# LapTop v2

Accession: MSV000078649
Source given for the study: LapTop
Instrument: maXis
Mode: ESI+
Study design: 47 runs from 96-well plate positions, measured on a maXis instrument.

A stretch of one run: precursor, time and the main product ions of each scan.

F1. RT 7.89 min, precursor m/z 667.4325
90.9815 <165>
227.1634 <160>
353.2275 <149>
477.2057 <157>
492.2797 <170>
599.4216 <999>
600.4264 <636>
621.4078 <348>
622.4191 <426>
637.9210 <170>
663.4740 <424>
664.4523 <392>
664.4858 <324>
665.4677 <500>

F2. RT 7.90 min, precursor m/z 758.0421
249.1081 <222>
365.1331 <504>
603.4276 <261>
623.4811 <219>
691.4483 <222>
705.4529 <273>
727.4523 <213>
741.1915 <228>
754.8155 <200>
754.9709 <301>
755.4933 <580>
755.5457 <206>
755.9850 <252>
756.5141 <999>

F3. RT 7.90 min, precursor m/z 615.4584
262.1495 <472>
301.1706 <324>
333.1708 <532>
335.1816 <928>
390.2958 <329>
415.2686 <362>
496.3446 <318>
557.4376 <697>
558.4343 <444>
569.2141 <313>
583.9064 <313>
612.4472 <856>
612.8924 <313>
613.4478 <999>

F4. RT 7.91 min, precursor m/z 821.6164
121.1041 <796>
333.6954 <436>
335.1828 <436>
345.1957 <436>
429.2969 <571>
442.3949 <451>
459.2326 <541>
582.4463 <473>
787.5112 <436>
817.5382 <834>
817.5811 <458>
818.0308 <428>
818.5478 <503>
819.5461 <999>

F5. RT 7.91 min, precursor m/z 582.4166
158.9655 <492>
177.0855 <455>
180.0831 <432>
183.1140 <358>
195.0984 <373>
327.2606 <395>
361.2733 <380>
383.2211 <373>
517.3878 <999>
561.3747 <365>
579.4199 <775>
580.3792 <448>
580.4208 <999>
580.8669 <485>

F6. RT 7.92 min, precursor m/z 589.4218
159.1160 <273>
233.1147 <512>
234.1197 <280>
307.1873 <195>
317.1892 <251>
331.1513 <335>
333.1632 <999>
334.1638 <236>
335.2030 <240>
419.3430 <206>
434.3343 <206>
476.6800 <192>
586.3739 <240>
587.4035 <439>

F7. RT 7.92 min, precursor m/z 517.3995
93.0723 <39>
109.0988 <43>
120.0865 <38>
197.2235 <30>
261.1040 <45>
261.1450 <999>
262.1498 <143>
309.7794 <36>
365.1238 <31>
383.1938 <31>
432.3803 <38>
472.3871 <35>
479.3539 <45>
515.3694 <49>

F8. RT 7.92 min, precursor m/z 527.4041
50.0118 <872>
121.0976 <792>
139.0659 <761>
157.1006 <888>
229.0585 <808>
288.2126 <888>
313.2682 <999>
385.3730 <872>
457.3212 <792>
462.3360 <824>
470.4145 <888>
516.2039 <872>
524.3717 <792>
525.3854 <856>

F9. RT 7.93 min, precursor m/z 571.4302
133.1066 <384>
140.9011 <405>
173.1548 <347>
224.0599 <362>
289.1384 <333>
400.2508 <333>
443.8516 <369>
506.3566 <384>
512.3887 <391>
513.4182 <413>
538.3403 <463>
551.0475 <333>
569.3917 <738>
569.4162 <999>

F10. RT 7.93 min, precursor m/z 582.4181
158.9630 <378>
226.9563 <559>
303.1858 <316>
487.9914 <350>
499.8266 <389>
517.3779 <316>
543.4786 <384>
573.2538 <384>
574.5449 <378>
579.3766 <621>
579.4230 <999>
580.3927 <440>
580.4258 <649>
580.7303 <418>

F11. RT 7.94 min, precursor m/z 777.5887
223.2569 <267>
501.8649 <280>
533.4238 <324>
601.4017 <333>
616.4370 <272>
728.5015 <324>
732.4879 <293>
742.9843 <316>
750.6359 <298>
764.5220 <311>
773.5146 <368>
774.5260 <416>
775.5303 <999>
775.7375 <359>

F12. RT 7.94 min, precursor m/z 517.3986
96.0834 <81>
107.0872 <78>
130.9587 <94>
132.0488 <81>
184.8457 <107>
188.9699 <79>
190.1965 <81>
261.1473 <999>
262.1504 <199>
319.8775 <79>
431.3554 <79>
515.3256 <173>
515.3573 <131>
515.5445 <99>

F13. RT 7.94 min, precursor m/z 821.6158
443.3166 <388>
477.3508 <359>
563.3161 <374>
601.4382 <354>
619.4307 <301>
680.4714 <335>
745.1595 <306>
786.5684 <301>
807.2661 <325>
817.5413 <325>
818.5292 <349>
818.5723 <616>
819.1522 <446>
819.5521 <999>

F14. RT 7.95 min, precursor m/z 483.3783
84.0673 <523>
107.0500 <559>
211.0384 <476>
217.0783 <547>
298.0690 <464>
306.8220 <500>
373.8274 <488>
398.3354 <559>
423.3351 <606>
425.3342 <523>
435.1801 <488>
480.3297 <476>
480.3666 <999>
481.3779 <595>

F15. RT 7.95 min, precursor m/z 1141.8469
129.9865 <546>
149.0937 <490>
422.9547 <518>
491.3622 <518>
493.2375 <611>
589.3988 <721>
633.4370 <999>
649.4136 <675>
667.0868 <537>
673.4157 <675>
1137.6348 <509>
1137.7561 <555>
1138.7174 <546>
1139.7859 <555>

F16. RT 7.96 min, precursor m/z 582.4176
158.9645 <452>
331.1514 <372>
444.3335 <372>
579.4157 <999>
580.4118 <492>

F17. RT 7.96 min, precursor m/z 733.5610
193.1672 <553>
377.2122 <686>
391.1998 <597>
402.2294 <731>
416.3228 <633>
457.5213 <606>
477.3521 <562>
478.2890 <678>
661.4404 <642>
675.5281 <571>
718.4882 <642>
730.4932 <624>
730.5729 <785>
731.5060 <999>

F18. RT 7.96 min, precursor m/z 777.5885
124.9508 <223>
207.1020 <223>
240.0893 <236>
365.1504 <223>
377.2494 <223>
385.2207 <305>
435.2423 <329>
505.7258 <231>
715.4158 <240>
773.5185 <398>
774.5236 <760>
774.5355 <378>
774.7502 <244>
775.5313 <999>

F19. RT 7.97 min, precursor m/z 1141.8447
215.1481 <442>
226.9512 <999>
227.0015 <374>
251.0895 <367>
465.1366 <428>
471.2467 <360>
499.2621 <360>
583.3681 <380>
645.4490 <380>
652.3561 <598>
657.4265 <367>
912.4962 <367>
1138.7632 <401>
1139.7853 <815>

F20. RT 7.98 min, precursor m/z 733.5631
226.9507 <342>
267.1203 <347>
337.0934 <315>
399.2569 <262>
407.2033 <320>
536.3859 <262>
645.4586 <266>
646.4461 <293>
663.4643 <324>
694.1988 <271>
729.5151 <413>
730.5023 <591>
731.4977 <782>
731.5371 <999>

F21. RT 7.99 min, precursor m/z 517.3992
135.1171 <77>
189.1860 <72>
203.1404 <66>
235.1313 <123>
246.9880 <62>
261.1460 <999>
262.1517 <197>
333.2343 <70>
341.1950 <77>
378.2738 <66>
432.3598 <75>
447.3233 <63>
514.3894 <76>
515.3566 <105>

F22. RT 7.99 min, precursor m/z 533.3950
142.9409 <343>
184.0544 <331>
249.1101 <528>
272.1306 <376>
277.1431 <535>
279.1578 <738>
319.1809 <350>
333.2742 <369>
363.2416 <382>
387.0966 <490>
433.3486 <337>
530.3920 <401>
531.3625 <445>
531.3983 <999>

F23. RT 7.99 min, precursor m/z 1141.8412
216.1769 <398>
226.9555 <691>
365.1961 <440>
401.3218 <405>
549.3657 <440>
563.4675 <391>
590.4180 <496>
634.4099 <496>
635.4265 <475>
677.4456 <461>
1028.6317 <391>
1138.7053 <517>
1139.6949 <538>
1139.7980 <999>

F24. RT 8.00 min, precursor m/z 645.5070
159.1160 <320>
205.1292 <249>
315.1630 <300>
347.1914 <454>
348.2201 <320>
355.2397 <320>
363.2066 <320>
443.3158 <324>
591.3733 <344>
620.4526 <253>
625.4421 <284>
627.4017 <269>
642.4496 <261>
643.4681 <999>

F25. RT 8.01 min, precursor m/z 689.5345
333.1667 <297>
361.2387 <599>
362.2388 <341>
379.2257 <254>
415.2067 <408>
416.2091 <266>
433.2238 <297>
434.2202 <313>
493.3478 <254>
663.4219 <281>
672.4481 <277>
686.4769 <603>
687.4510 <999>
687.5967 <270>

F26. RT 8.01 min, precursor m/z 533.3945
61.9957 <354>
107.0850 <347>
165.0910 <354>
181.0424 <347>
213.0857 <397>
249.1075 <581>
258.8531 <454>
277.1363 <503>
279.1584 <546>
377.8715 <397>
489.6929 <354>
497.3311 <361>
531.3635 <999>
531.3981 <482>

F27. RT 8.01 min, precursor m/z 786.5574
226.9506 <676>
379.7409 <644>
430.9073 <827>
631.4429 <709>
680.1602 <676>
719.4654 <676>
750.7063 <709>
750.8647 <763>
764.8578 <644>
765.1636 <731>
782.5203 <945>
783.4426 <698>
783.5451 <999>
784.9913 <773>

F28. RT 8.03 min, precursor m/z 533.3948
109.0634 <301>
151.0703 <278>
249.1094 <278>
251.0674 <312>
267.1571 <335>
275.1281 <346>
275.1667 <312>
325.9415 <301>
357.9283 <289>
448.3372 <295>
449.2914 <392>
509.7989 <295>
525.4573 <284>
531.3594 <999>

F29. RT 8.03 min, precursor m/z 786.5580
221.1078 <425>
226.9472 <614>
265.9679 <520>
363.8139 <479>
551.4005 <472>
704.0994 <425>
723.4698 <439>
756.5038 <432>
766.2622 <655>
766.4989 <668>
773.3613 <425>
775.2482 <425>
783.5275 <999>
784.5101 <824>

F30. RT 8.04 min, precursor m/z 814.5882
158.9654 <644>
533.3726 <496>
561.2897 <603>
735.8071 <594>
762.1757 <496>
770.4993 <586>
795.4811 <529>
810.5814 <644>
810.8589 <785>
811.1921 <520>
811.5640 <999>
811.7307 <496>
812.5528 <735>
812.8589 <694>

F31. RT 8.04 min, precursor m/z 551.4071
137.0937 <407>
168.0733 <357>
239.1240 <471>
291.1164 <364>
298.3471 <343>
313.2696 <542>
314.2755 <371>
394.3130 <428>
396.2385 <378>
483.3395 <500>
548.4086 <835>
549.3708 <692>
549.4077 <785>
549.4523 <999>

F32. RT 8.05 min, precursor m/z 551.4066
109.0635 <523>
158.9655 <467>
168.0665 <887>
233.1184 <439>
239.1238 <962>
239.1689 <448>
271.1701 <457>
313.2737 <775>
370.9875 <457>
405.4114 <495>
483.3853 <476>
524.4096 <607>
548.4102 <560>
549.4019 <999>

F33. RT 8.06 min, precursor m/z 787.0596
181.0745 <159>
226.9459 <265>
418.2808 <169>
533.3702 <217>
748.5615 <169>
750.4980 <161>
753.2261 <247>
765.1676 <177>
766.4863 <227>
775.2319 <187>
783.5255 <187>
784.5244 <224>
784.5983 <172>
785.5223 <999>

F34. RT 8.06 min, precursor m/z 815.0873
185.1378 <287>
497.5485 <292>
533.3811 <351>
638.7095 <292>
667.3967 <287>
721.1292 <287>
792.4913 <321>
795.5114 <445>
810.8848 <302>
811.5467 <395>
811.5967 <371>
812.5720 <302>
813.2045 <450>
813.5761 <999>

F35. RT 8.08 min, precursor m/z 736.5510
95.0848 <364>
121.0342 <364>
203.0555 <820>
233.0808 <602>
305.1992 <377>
415.2850 <476>
482.3120 <509>
673.7810 <476>
718.5226 <384>
732.4813 <642>
733.1422 <370>
733.5165 <999>
734.0193 <377>
734.5107 <575>

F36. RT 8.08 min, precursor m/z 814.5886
265.9561 <601>
414.3251 <478>
639.7054 <434>
728.8026 <521>
777.7150 <463>
786.5238 <630>
794.5309 <442>
795.8510 <999>
810.5330 <485>
811.2114 <688>
811.5534 <500>
811.5966 <681>
812.1898 <449>
812.5745 <803>

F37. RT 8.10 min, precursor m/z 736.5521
226.9492 <528>
233.0779 <647>
316.1472 <371>
320.2621 <427>
417.2325 <364>
479.2977 <566>
482.3028 <509>
667.4880 <383>
705.9800 <383>
715.4531 <433>
733.4834 <999>
734.4779 <622>
734.5317 <766>
734.8100 <440>

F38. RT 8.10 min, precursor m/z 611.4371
108.0876 <90>
123.1171 <92>
283.1577 <103>
411.3609 <213>
493.2908 <98>
538.8530 <92>
574.4643 <89>
597.3176 <92>
608.4607 <110>
608.7471 <363>
609.0881 <999>
609.4271 <743>
609.6925 <161>
609.7449 <256>

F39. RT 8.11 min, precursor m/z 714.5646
211.0937 <723>
262.2533 <788>
263.2621 <731>
280.2657 <577>
401.2373 <593>
431.2042 <812>
433.2211 <617>
461.2510 <901>
518.4822 <601>
649.4758 <999>
688.1082 <828>
688.7764 <625>
711.5078 <942>
712.5040 <975>

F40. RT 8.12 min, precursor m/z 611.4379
263.1229 <84>
301.2122 <104>
355.0625 <104>
359.1978 <88>
513.8171 <85>
576.6400 <91>
601.6999 <87>
608.4539 <157>
608.7488 <497>
608.8821 <85>
609.0853 <999>
609.3318 <100>
609.4216 <572>
609.7561 <218>

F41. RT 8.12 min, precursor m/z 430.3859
105.0688 <292>
131.0830 <289>
135.0818 <386>
142.0779 <348>
157.1018 <370>
171.1175 <375>
175.1117 <546>
185.1308 <407>
353.3192 <324>
393.3523 <447>
394.3561 <340>
411.3598 <517>
427.3651 <300>
430.3807 <999>

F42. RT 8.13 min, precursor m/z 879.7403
226.9547 <42>
425.3673 <49>
451.3535 <999>
452.3583 <290>
453.3687 <64>
469.3650 <206>
470.3654 <89>
814.5590 <77>
859.5787 <46>
876.5773 <63>
876.6176 <87>
876.9279 <57>
877.0872 <47>
877.5922 <108>

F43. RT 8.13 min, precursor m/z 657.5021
105.0677 <341>
209.0828 <477>
233.0747 <358>
399.2168 <431>
401.2284 <999>
403.2433 <556>
405.2236 <363>
405.2547 <448>
405.2918 <397>
429.2747 <550>
430.2951 <369>
653.4799 <386>
655.4642 <687>
655.5157 <869>

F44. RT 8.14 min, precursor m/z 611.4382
115.1128 <113>
331.1433 <133>
532.6624 <109>
560.4241 <148>
586.7407 <113>
607.4129 <119>
608.4211 <886>
608.7528 <999>
609.0866 <752>
609.1718 <139>
609.2523 <126>
609.4266 <982>
609.7540 <261>

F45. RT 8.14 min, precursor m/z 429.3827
95.0861 <999>
107.0841 <706>
145.1040 <570>
157.1042 <740>
158.1069 <610>
159.1185 <892>
161.0951 <768>
163.1085 <762>
197.1379 <547>
229.1573 <570>
393.3496 <971>
394.3554 <678>
411.3623 <813>
412.3620 <598>

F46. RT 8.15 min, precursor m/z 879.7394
226.9459 <110>
451.3522 <999>
452.3596 <261>
466.2573 <64>
469.3643 <173>
477.3511 <64>
561.3707 <70>
599.4290 <87>
679.4456 <69>
790.5734 <80>
822.5718 <66>
875.5332 <74>
876.6244 <83>
877.5962 <162>

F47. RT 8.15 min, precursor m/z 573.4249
112.8824 <38>
130.0751 <36>
292.2716 <37>
310.9535 <38>
315.1617 <50>
316.2216 <37>
317.1726 <999>
318.1757 <235>
318.2210 <39>
319.1796 <53>
533.3051 <38>
570.4235 <46>
571.3906 <103>
571.4477 <131>

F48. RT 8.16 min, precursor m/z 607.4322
147.1152 <319>
251.1245 <390>
266.2061 <325>
383.1625 <680>
427.3261 <361>
440.9411 <355>
474.3000 <343>
477.3563 <343>
485.3484 <467>
495.2915 <999>
496.2960 <662>
604.4200 <887>
605.3981 <378>
605.4379 <656>

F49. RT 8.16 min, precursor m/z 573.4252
117.8396 <35>
179.0786 <34>
191.0259 <57>
291.1643 <34>
315.1568 <54>
316.9929 <34>
317.1732 <999>
318.1753 <185>
319.1792 <62>
375.1439 <34>
550.7113 <45>
570.4451 <41>
571.3965 <59>
571.4512 <97>

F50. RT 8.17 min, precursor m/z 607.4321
129.9879 <294>
183.1411 <163>
265.9610 <189>
299.1827 <201>
313.1982 <262>
370.2835 <175>
383.1737 <227>
400.3824 <181>
495.2919 <390>
496.2842 <195>
584.3730 <166>
589.5039 <169>
604.4243 <288>
605.4421 <999>

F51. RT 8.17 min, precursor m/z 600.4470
109.0283 <199>
173.1521 <430>
219.0607 <264>
255.1204 <202>
305.2185 <205>
317.1743 <602>
333.1715 <208>
345.2035 <999>
347.2670 <221>
545.3627 <420>
565.9171 <348>
597.4005 <202>
597.4365 <364>
598.4064 <355>

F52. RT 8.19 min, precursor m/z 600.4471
136.1571 <212>
226.9512 <517>
316.1640 <289>
317.1700 <999>
333.1711 <232>
343.2165 <244>
345.2012 <809>
346.2087 <425>
429.2855 <270>
596.8954 <314>
597.4118 <495>
597.4594 <463>
598.4323 <219>
600.4467 <542>

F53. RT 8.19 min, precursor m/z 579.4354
66.0302 <265>
161.1368 <212>
169.0469 <203>
303.1480 <203>
308.1963 <247>
327.2502 <199>
329.1884 <252>
354.2551 <203>
365.1584 <208>
492.3551 <287>
510.4060 <230>
555.0372 <212>
576.0432 <239>
577.4012 <999>

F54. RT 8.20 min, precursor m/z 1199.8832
100.0992 <337>
175.9549 <337>
226.9489 <999>
393.1732 <307>
457.2749 <319>
490.8295 <331>
521.8631 <386>
528.0322 <319>
554.3394 <313>
616.9661 <343>
953.4898 <349>
1067.7437 <313>
1157.1819 <325>
1197.8506 <417>

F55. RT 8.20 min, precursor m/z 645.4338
135.0109 <148>
226.9524 <200>
544.8941 <160>
575.4245 <217>
601.3848 <150>
611.4246 <952>
611.4966 <210>
611.9242 <997>
612.4260 <365>
627.9156 <158>
628.3835 <185>
641.4761 <225>
642.4524 <434>
643.4524 <999>

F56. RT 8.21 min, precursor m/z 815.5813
365.1341 <687>
441.2957 <392>
561.3878 <392>
688.9275 <380>
727.5010 <392>
771.1570 <613>
778.5025 <437>
781.0569 <409>
796.7577 <375>
812.5846 <500>
813.5372 <726>
813.7493 <500>
813.8394 <999>
814.0232 <443>

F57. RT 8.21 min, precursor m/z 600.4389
231.1931 <148>
317.1716 <999>
317.2087 <215>
318.1714 <260>
319.1815 <157>
342.1912 <137>
345.2084 <197>
347.2228 <137>
596.9108 <300>
597.4120 <502>
597.4399 <392>
597.8964 <282>
598.4294 <298>
600.4418 <291>

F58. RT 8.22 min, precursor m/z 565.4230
125.0990 <175>
140.0574 <146>
158.9617 <168>
205.1236 <135>
226.9506 <545>
294.9360 <121>
322.2044 <110>
344.7859 <110>
505.3594 <117>
562.4163 <144>
562.4689 <139>
563.4296 <999>
563.4811 <141>
563.9033 <112>

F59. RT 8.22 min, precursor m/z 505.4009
129.9866 <348>
200.0713 <355>
233.1185 <392>
235.1320 <533>
249.1438 <481>
265.9756 <370>
306.2441 <363>
355.9862 <355>
371.8462 <407>
435.2758 <385>
459.3351 <614>
464.4166 <355>
503.3183 <363>
503.3845 <999>

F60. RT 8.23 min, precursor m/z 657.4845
211.0929 <454>
226.9507 <132>
233.0755 <164>
317.1627 <110>
399.2089 <170>
400.2211 <119>
401.2289 <270>
402.2318 <180>
403.2025 <107>
470.3691 <107>
559.4119 <105>
639.4022 <112>
655.4689 <307>
657.4774 <999>
